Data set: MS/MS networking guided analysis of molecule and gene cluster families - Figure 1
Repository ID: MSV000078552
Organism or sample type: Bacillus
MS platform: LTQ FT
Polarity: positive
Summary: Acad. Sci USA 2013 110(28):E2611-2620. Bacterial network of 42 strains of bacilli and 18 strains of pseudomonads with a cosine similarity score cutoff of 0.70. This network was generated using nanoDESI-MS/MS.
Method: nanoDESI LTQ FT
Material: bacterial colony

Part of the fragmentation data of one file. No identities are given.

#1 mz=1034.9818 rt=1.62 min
(727.213, 22) (742.380, 16) (859.078, 17) (873.568, 20) (907.123, 18)
(949.875, 21) (962.958, 20) (966.018, 16) (967.847, 20) (969.228, 21)
(972.848, 16) (975.003, 16) (977.555, 26) (979.385, 43) (989.647, 23)
(990.496, 49) (993.413, 18) (1001.552, 22) (1002.833, 21) (1004.728, 22)
(1005.904, 25) (1007.710, 16) (1013.224, 23) (1014.210, 19) (1018.099, 100)
(1019.201, 32) (1021.887, 27) (1027.738, 21)

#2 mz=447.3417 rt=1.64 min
(356.172, 46) (357.168, 42) (357.932, 25) (372.118, 100) (386.272, 21)
(387.312, 24) (390.189, 28) (400.344, 43) (401.211, 29) (402.281, 39)
(406.236, 24) (416.406, 19) (417.299, 37) (419.500, 21) (424.003, 35)
(424.936, 29) (428.143, 58) (429.212, 77) (430.098, 48) (431.126, 26)
(432.064, 23) (433.017, 26) (435.462, 40) (436.264, 36) (437.228, 71)
(438.142, 80) (439.062, 75) (440.193, 25)

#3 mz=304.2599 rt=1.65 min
(129.124, 33) (175.221, 82) (213.157, 11) (223.268, 12) (230.898, 16)
(236.856, 12) (243.993, 12) (247.718, 14) (248.968, 13) (249.899, 13)
(255.010, 13) (262.968, 23) (265.900, 16) (268.051, 15) (269.124, 23)
(272.150, 15) (274.312, 15) (277.022, 16) (281.029, 19) (281.899, 15)
(283.078, 35) (284.721, 12) (286.344, 74) (287.274, 32) (293.347, 14)
(296.323, 22) (296.965, 41) (297.809, 100)

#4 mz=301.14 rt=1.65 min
(129.081, 42) (132.168, 14) (212.227, 19) (228.223, 21) (243.139, 30)
(244.189, 28) (245.154, 87) (246.148, 18) (251.059, 20) (252.028, 32)
(255.191, 31) (257.053, 24) (258.178, 14) (259.071, 16) (266.259, 16)
(271.189, 22) (272.305, 44) (273.283, 14) (283.113, 100) (283.998, 56)
(285.055, 29) (286.174, 32) (287.284, 24) (289.300, 28) (289.987, 28)
(294.171, 65) (294.988, 95) (295.758, 28)

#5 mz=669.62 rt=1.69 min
(336.289, 37) (345.289, 30) (417.171, 45) (418.016, 29) (426.184, 46)
(426.912, 33) (498.417, 68) (500.030, 22) (507.345, 100) (509.308, 25)
(579.141, 37) (579.974, 27) (588.256, 98) (589.127, 41) (600.874, 36)
(607.669, 22) (622.113, 37) (623.037, 58) (624.019, 38) (640.015, 29)
(645.564, 33) (646.541, 44) (650.069, 52) (650.815, 50) (651.479, 53)
(652.409, 46) (659.309, 40) (660.194, 72)

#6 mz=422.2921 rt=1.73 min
(307.055, 1) (352.953, 1) (360.418, 1) (362.432, 1) (374.230, 1)
(376.372, 100) (377.377, 28) (392.201, 1) (393.167, 5) (394.075, 12)
(395.236, 2) (397.992, 1) (399.088, 1) (403.152, 1) (404.275, 4)
(405.135, 2) (407.162, 1) (409.871, 2) (411.027, 2) (412.108, 3)
(413.067, 2) (413.960, 3)

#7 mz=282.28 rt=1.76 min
(114.135, 4) (120.157, 3) (129.133, 4) (149.162, 9) (163.132, 9)
(208.065, 3) (212.238, 4) (222.966, 3) (236.146, 3) (238.261, 4)
(239.256, 3) (240.146, 6) (241.027, 13) (244.126, 3) (246.036, 4)
(247.280, 88) (252.317, 3) (253.294, 4) (258.878, 6) (260.860, 4)
(265.298, 100) (266.156, 4) (267.063, 10) (268.081, 3) (269.170, 3)
(269.854, 6) (273.841, 43) (276.260, 12)

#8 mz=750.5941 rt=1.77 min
(412.335, 29) (498.285, 36) (580.092, 24) (588.420, 32) (631.278, 25)
(660.167, 52) (668.710, 23) (669.438, 25) (670.107, 25) (681.374, 35)
(682.395, 41) (683.090, 25) (702.922, 26) (703.797, 63) (704.713, 88)
(705.562, 28) (706.543, 29) (719.967, 37) (722.054, 25) (726.532, 70)
(727.420, 72) (728.126, 29) (731.046, 37) (731.851, 100) (732.508, 74)
(733.263, 75) (740.712, 37) (741.752, 35)

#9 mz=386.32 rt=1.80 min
(213.264, 23) (215.118, 18) (250.120, 16) (253.301, 15) (264.267, 20)
(268.167, 18) (270.298, 18) (272.214, 16) (281.252, 24) (286.246, 28)
(287.242, 23) (295.346, 21) (299.272, 31) (323.172, 14) (325.112, 16)
(326.256, 18) (336.118, 14) (341.319, 19) (349.303, 35) (350.346, 14)
(362.282, 13) (364.443, 14) (367.191, 81) (368.220, 88) (369.293, 29)
(376.438, 100) (377.379, 36) (379.021, 16)

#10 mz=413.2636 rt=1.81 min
(226.167, 24) (257.206, 17) (266.255, 19) (283.232, 30) (284.109, 21)
(286.201, 19) (292.157, 34) (294.321, 26) (299.284, 21) (300.246, 48)
(301.177, 100) (302.322, 26) (323.160, 21) (324.215, 20) (345.233, 19)
(352.280, 85) (353.224, 49) (355.674, 28) (377.287, 24) (382.034, 37)
(386.140, 19) (390.390, 26) (391.477, 19) (394.242, 68) (395.227, 93)
(396.319, 76) (400.195, 19) (404.429, 61)

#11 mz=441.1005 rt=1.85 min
(230.289, 16) (243.278, 11) (257.304, 10) (272.163, 12) (294.285, 24)
(309.136, 19) (310.311, 17) (312.207, 18) (325.203, 12) (326.286, 24)
(327.252, 36) (328.327, 18) (342.424, 12) (351.259, 12) (381.416, 66)
(382.458, 12) (383.276, 15) (395.774, 14) (396.478, 19) (397.324, 20)
(405.215, 25) (411.270, 13) (422.334, 100) (423.301, 98) (424.268, 27)
(428.978, 11) (430.763, 18) (432.527, 36)

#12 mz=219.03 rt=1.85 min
(74.088, 9) (84.116, 20) (87.119, 3) (90.025, 5) (95.049, 3)
(105.090, 3) (115.918, 3) (118.144, 14) (128.090, 4) (140.109, 3)
(146.140, 2) (148.056, 7) (151.154, 2) (159.153, 6) (172.151, 3)
(173.146, 9) (175.184, 37) (176.124, 2) (177.230, 2) (182.145, 8)
(192.137, 4) (198.766, 7) (200.151, 100) (201.169, 67) (204.870, 3)
(207.113, 5) (210.123, 5) (211.097, 7)

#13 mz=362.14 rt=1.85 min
(147.173, 35) (205.009, 7) (208.180, 7) (212.155, 12) (214.223, 9)
(216.195, 7) (229.160, 12) (230.224, 12) (233.212, 12) (244.257, 9)
(246.256, 15) (248.257, 14) (257.257, 13) (263.254, 11) (272.138, 100)
(273.224, 18) (281.036, 30) (292.714, 8) (304.279, 16) (305.380, 9)
(314.225, 7) (317.341, 15) (318.283, 11) (326.205, 24) (343.333, 83)
(344.324, 81) (345.323, 36) (352.432, 25)

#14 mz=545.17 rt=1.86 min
(353.027, 12) (381.186, 12) (382.316, 42) (397.327, 15) (398.383, 19)
(413.230, 9) (414.319, 12) (415.316, 15) (416.198, 35) (417.285, 13)
(429.308, 16) (430.340, 12) (431.283, 13) (432.250, 15) (447.238, 21)
(482.401, 11) (487.321, 18) (500.193, 16) (501.368, 13) (503.414, 12)
(509.336, 14) (510.305, 17) (526.395, 88) (527.423, 100) (528.402, 33)
(535.131, 71) (535.851, 27) (543.624, 18)

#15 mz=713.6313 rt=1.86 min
(210.148, 26) (429.266, 32) (527.287, 56) (528.350, 17) (554.423, 18)
(582.643, 17) (585.448, 17) (587.381, 18) (599.408, 21) (600.427, 21)
(601.411, 28) (654.594, 18) (657.454, 26) (670.630, 26) (671.444, 85)
(672.434, 37) (673.392, 31) (678.395, 17) (679.437, 26) (680.406, 22)
(684.762, 23) (688.485, 25) (696.410, 94) (697.461, 100) (698.401, 87)
(699.493, 30) (704.936, 17) (705.690, 32)

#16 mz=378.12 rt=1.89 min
(129.131, 10) (208.148, 27) (226.138, 10) (230.163, 15) (243.202, 16)
(246.235, 23) (262.199, 8) (276.260, 11) (288.264, 16) (292.898, 8)
(293.899, 14) (317.041, 18) (318.231, 12) (320.310, 9) (331.355, 8)
(332.247, 14) (333.249, 15) (342.095, 10) (345.360, 10) (348.325, 18)
(359.287, 56) (360.256, 100) (361.268, 26) (362.379, 12) (368.100, 41)
(368.997, 43) (369.899, 14) (370.817, 8)

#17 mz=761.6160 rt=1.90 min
(513.094, 18) (532.359, 19) (592.353, 17) (624.448, 17) (625.469, 20)
(629.297, 56) (630.178, 33) (633.463, 22) (634.453, 32) (645.303, 31)
(646.449, 25) (647.337, 23) (663.317, 17) (670.654, 20) (671.432, 22)
(679.333, 26) (686.378, 18) (716.311, 21) (717.520, 36) (718.597, 32)
(726.551, 25) (730.870, 20) (732.580, 40) (742.494, 57) (743.422, 100)
(744.423, 96) (745.467, 20) (752.854, 23)

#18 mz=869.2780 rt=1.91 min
(323.211, 13) (525.187, 18) (527.278, 75) (535.378, 14) (688.338, 17)
(689.174, 14) (705.279, 17) (706.283, 51) (707.281, 31) (708.266, 20)
(739.323, 24) (741.110, 14) (751.432, 16) (795.574, 15) (807.129, 23)
(808.220, 77) (809.221, 39) (810.262, 27) (823.561, 24) (824.287, 14)
(825.350, 58) (826.287, 25) (838.705, 14) (849.719, 30) (850.513, 33)
(851.539, 100) (852.578, 52) (859.196, 16)

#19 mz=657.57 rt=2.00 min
(471.476, 9) (483.305, 10) (494.397, 9) (509.301, 11) (510.222, 10)
(525.215, 21) (527.193, 12) (528.314, 30) (529.243, 16) (539.365, 12)
(541.391, 20) (542.129, 26) (543.231, 18) (544.185, 12) (567.316, 12)
(595.397, 9) (596.404, 10) (612.284, 24) (613.246, 19) (614.393, 9)
(621.414, 10) (626.592, 9) (627.406, 9) (638.321, 85) (639.417, 100)
(640.440, 18) (647.252, 23) (648.066, 14)

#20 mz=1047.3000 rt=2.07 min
(616.087, 9) (647.217, 10) (762.910, 9) (772.506, 14) (806.786, 9)
(817.274, 9) (818.311, 9) (839.342, 10) (842.005, 11) (885.201, 13)
(889.483, 10) (900.480, 12) (914.729, 12) (916.961, 15) (919.715, 9)
(956.394, 12) (957.501, 9) (968.529, 9) (1002.279, 22) (1003.368, 14)
(1010.400, 10) (1011.176, 13) (1012.785, 8) (1016.675, 10) (1028.366, 100)
(1029.545, 89) (1030.676, 13) (1031.631, 9)

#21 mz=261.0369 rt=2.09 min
(110.083, 12) (132.151, 15) (145.175, 29) (156.190, 11) (166.153, 25)
(173.144, 23) (177.989, 10) (179.048, 14) (183.197, 16) (194.055, 92)
(202.177, 21) (203.114, 95) (216.217, 16) (217.223, 56) (218.233, 14)
(219.241, 91) (220.251, 16) (221.263, 19) (233.757, 11) (235.103, 32)
(244.122, 100) (245.125, 100) (246.161, 50) (247.261, 38) (248.212, 14)
(254.247, 40) (254.895, 24) (257.196, 25)

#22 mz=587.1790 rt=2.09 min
(242.182, 33) (393.341, 9) (399.206, 9) (430.885, 10) (437.527, 15)
(438.463, 14) (448.170, 14) (453.297, 19) (454.437, 14) (455.438, 14)
(456.327, 29) (457.343, 15) (469.338, 15) (470.451, 18) (471.197, 22)
(472.388, 14) (487.388, 11) (500.089, 10) (523.347, 14) (527.232, 12)
(540.376, 19) (541.322, 13) (566.224, 78) (567.273, 100) (568.227, 33)
(569.483, 13) (575.216, 15) (576.361, 9)

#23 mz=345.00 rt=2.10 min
(118.129, 21) (147.192, 31) (157.113, 15) (158.088, 17) (164.150, 12)
(183.227, 11) (192.045, 28) (197.108, 12) (208.105, 19) (211.184, 12)
(213.246, 26) (214.231, 8) (215.109, 10) (227.145, 12) (232.217, 14)
(255.318, 14) (264.007, 18) (270.209, 13) (271.246, 8) (285.298, 16)
(298.936, 100) (310.348, 40) (326.280, 36) (327.230, 55) (328.248, 53)
(335.172, 28) (336.081, 48) (336.774, 13)

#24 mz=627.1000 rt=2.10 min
(480.256, 17) (493.285, 13) (494.366, 12) (495.510, 12) (497.320, 30)
(498.329, 37) (499.413, 12) (507.264, 10) (511.292, 46) (512.261, 20)
(513.279, 23) (514.303, 15) (528.230, 11) (537.259, 11) (565.404, 16)
(568.343, 14) (582.413, 32) (583.252, 20) (584.021, 19) (590.536, 15)
(591.473, 13) (596.312, 13) (597.364, 11) (608.313, 100) (609.403, 99)
(610.443, 31) (617.202, 14) (617.938, 15)

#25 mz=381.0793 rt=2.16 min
(156.097, 28) (201.172, 10) (203.104, 10) (211.049, 9) (227.237, 16)
(237.190, 16) (251.262, 29) (252.254, 9) (254.178, 12) (255.202, 10)
(263.039, 10) (264.127, 9) (267.239, 9) (272.196, 23) (293.280, 15)
(294.146, 15) (311.339, 10) (318.053, 11) (335.964, 9) (346.286, 13)
(347.412, 10) (348.287, 9) (352.328, 19) (364.122, 65) (365.221, 100)
(366.235, 42) (373.118, 25) (373.736, 26)

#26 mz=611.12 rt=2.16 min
(449.513, 15) (458.277, 12) (479.238, 13) (481.260, 31) (482.287, 26)
(491.428, 11) (494.366, 12) (495.365, 32) (496.364, 18) (497.292, 12)
(509.350, 16) (511.305, 20) (513.471, 17) (535.302, 11) (541.967, 14)
(550.124, 19) (551.139, 14) (566.323, 35) (567.302, 27) (568.249, 20)
(569.137, 17) (575.324, 14) (580.214, 22) (592.282, 100) (593.320, 98)
(594.284, 36) (601.147, 51) (602.235, 11)

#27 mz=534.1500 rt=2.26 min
(191.135, 17) (192.024, 100) (272.217, 13) (305.179, 14) (365.086, 14)
(387.322, 17) (402.364, 13) (403.225, 13) (404.369, 17) (405.291, 20)
(414.273, 12) (416.300, 34) (418.232, 15) (419.233, 17) (475.227, 15)
(489.251, 26) (490.218, 21) (491.383, 12) (498.336, 10) (503.259, 14)
(512.089, 10) (515.251, 88) (516.319, 80) (517.346, 41) (518.579, 14)
(524.158, 34) (525.107, 17) (525.711, 20)

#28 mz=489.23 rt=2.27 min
(243.163, 9) (244.241, 10) (258.232, 12) (260.235, 14) (261.198, 18)
(262.194, 10) (276.252, 10) (326.290, 13) (341.358, 10) (342.271, 12)
(357.291, 23) (360.289, 12) (361.364, 11) (371.272, 10) (373.346, 16)
(374.303, 13) (375.434, 16) (376.303, 13) (389.290, 10) (445.336, 11)
(453.425, 12) (459.414, 10) (470.291, 64) (471.283, 100) (472.356, 32)
(479.144, 29) (480.229, 49) (480.869, 20)

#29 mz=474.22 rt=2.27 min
(228.269, 15) (229.277, 9) (244.242, 10) (245.199, 12) (246.278, 16)
(261.323, 13) (263.294, 13) (288.280, 12) (327.345, 21) (341.289, 15)
(342.408, 16) (343.369, 10) (345.336, 33) (346.280, 13) (360.272, 24)
(361.363, 11) (384.150, 12) (411.274, 11) (412.425, 11) (429.282, 15)
(430.439, 13) (438.351, 16) (439.392, 11) (455.299, 91) (456.324, 100)
(457.328, 32) (464.764, 34) (465.547, 19)

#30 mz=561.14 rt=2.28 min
(319.145, 15) (395.339, 14) (396.172, 13) (398.266, 14) (414.476, 16)
(429.314, 23) (430.059, 14) (432.325, 33) (433.258, 18) (444.980, 21)
(447.382, 16) (471.226, 15) (487.986, 14) (494.699, 14) (501.256, 17)
(502.347, 23) (503.316, 25) (516.276, 24) (517.314, 20) (524.912, 13)
(525.666, 15) (531.192, 18) (542.284, 100) (543.304, 90) (544.255, 46)
(550.804, 23) (551.574, 34) (552.655, 17)
